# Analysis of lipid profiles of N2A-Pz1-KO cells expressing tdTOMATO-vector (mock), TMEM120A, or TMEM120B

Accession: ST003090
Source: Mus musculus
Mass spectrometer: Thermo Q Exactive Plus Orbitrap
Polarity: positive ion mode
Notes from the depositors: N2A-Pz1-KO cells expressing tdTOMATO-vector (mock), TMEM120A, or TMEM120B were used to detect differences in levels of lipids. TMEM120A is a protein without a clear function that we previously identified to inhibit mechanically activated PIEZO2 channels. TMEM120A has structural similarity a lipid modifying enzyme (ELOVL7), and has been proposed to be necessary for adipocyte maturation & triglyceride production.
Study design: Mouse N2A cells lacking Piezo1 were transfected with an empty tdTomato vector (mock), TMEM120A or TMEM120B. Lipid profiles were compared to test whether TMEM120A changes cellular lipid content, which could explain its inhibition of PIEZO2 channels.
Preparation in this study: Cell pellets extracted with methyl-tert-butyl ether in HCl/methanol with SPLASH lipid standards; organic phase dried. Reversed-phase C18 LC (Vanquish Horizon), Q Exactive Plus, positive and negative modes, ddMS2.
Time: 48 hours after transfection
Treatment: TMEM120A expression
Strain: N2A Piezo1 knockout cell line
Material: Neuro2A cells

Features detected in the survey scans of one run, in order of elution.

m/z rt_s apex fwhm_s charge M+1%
607.3876 852 1.1e5 6 - -
948.7243 852 1.8e5 8 - -
846.6692 852 1.4e5 9 - -
760.2187 853 3.3e5 9 - -
563.4638 853 2.8e5 10 - -
605.5493 853 2.0e5 12 - -
915.7512 853 1.8e5 11 - -
901.7355 853 1.5e5 3 - -
825.6183 853 1.1e5 9 - -
314.2762 853 1.7e5 10 - -
778.6207 853 1.5e5 10 - -
670.4435 853 1.3e5 3 - -
610.1832 853 1.1e5 5 - -
804.6369 854 5.4e5 13 - -
644.5815 854 4.2e5 13 1 46
1020.3451 854 3.2e5 12 - -
979.3204 854 2.9e5 14 - -
878.6833 854 2.1e5 15 - -
819.5693 854 1.2e5 5 - -
877.6621 854 9.9e4 9 - -
495.2430 854 9.1e4 3 - -
549.4873 854 8.4e5 12 1 46
589.4794 854 4.5e5 9 - -
865.6503 854 3.8e5 14 1 40
605.5329 854 1.9e5 10 - -
596.5239 854 1.3e5 5 - -
367.3352 854 1.1e5 6 - -
758.2207 855 6.3e5 10 1 69
567.4975 855 2.9e5 11 1 55
972.7329 855 2.2e5 9 1 76
632.5242 855 1.3e5 9 - -
832.2624 855 1.2e5 13 - -
1082.2619 855 9.4e4 4 - -
876.6580 855 3.3e5 14 - -
574.4821 855 1.4e5 4 - -
846.6001 855 1.2e5 8 - -
822.6002 856 4.8e5 15 - -
658.5396 856 4.1e5 11 1 46
905.3519 856 2.5e5 13 - -
918.6779 856 1.5e5 22 - -
461.3659 856 1.2e5 4 - -
539.5218 856 1.2e5 8 - -
838.5589 856 8.4e4 3 - -
1077.3078 856 4.4e5 11 1 42
718.5969 856 3.7e5 10 - -
580.5655 856 1.9e5 9 1 40
793.1179 856 1.3e5 10 - -
636.5452 856 1.2e5 6 - -
832.6402 856 1.2e5 9 - -
835.7240 856 1.1e5 9 - -
850.6308 856 9.7e4 4 - -
597.9357 856 8.7e4 6 - -
896.6338 857 1.8e5 22 - -
590.4827 857 1.5e5 9 - -
780.6098 857 1.3e5 3 - -
823.6029 858 3.0e5 14 - -
761.2186 858 1.7e5 12 1 56
849.7400 858 1.2e5 12 - -
594.5164 858 1.1e5 4 - -
1060.2808 858 7.5e5 11 - -
892.6617 858 3.0e5 18 - -
719.5995 858 1.9e5 7 - -
680.6174 858 9.0e4 5 - -
311.2573 859 2.7e5 16 - -
875.7555 859 2.5e5 8 - -
495.5239 859 1.8e5 7 - -
889.3284 859 1.6e5 10 - -
315.1219 859 1.4e5 6 - -
624.9222 859 9.9e4 4 - -
615.4950 859 2.5e5 12 1 54
1177.8279 859 2.4e5 10 1 92
646.5608 859 2.4e5 17 1 47
879.6864 859 1.5e5 8 - -
826.6571 859 1.5e5 6 - -
638.5714 859 9.0e4 8 - -
565.5659 860 6.8e5 12 - -
688.5711 860 4.1e5 15 - -
1061.2841 860 3.5e5 6 - -
666.6861 860 1.6e5 4 - -
589.4176 860 1.3e5 12 - -
478.4977 860 1.1e5 12 - -
340.2920 860 1.0e5 7 - -
824.6507 860 8.6e5 17 - -
572.5241 860 4.6e5 10 1 36
575.5026 860 3.7e5 11 - -
684.5552 860 3.0e5 11 1 58
852.6943 860 2.3e5 9 - -
694.5971 860 2.0e5 9 - -
920.6349 860 8.9e4 7 - -
698.2538 861 2.7e5 9 - -
480.5131 861 1.8e5 10 - -
593.5131 861 1.5e5 8 - -
537.4870 861 1.1e5 10 - -
809.6492 861 4.1e5 12 - -
670.5974 861 1.2e5 22 - -
829.6494 862 7.5e5 16 - -
825.6541 862 4.4e5 16 - -
696.6128 862 1.5e5 8 - -
766.6542 862 1.2e5 9 - -
897.6379 862 1.1e5 3 - -
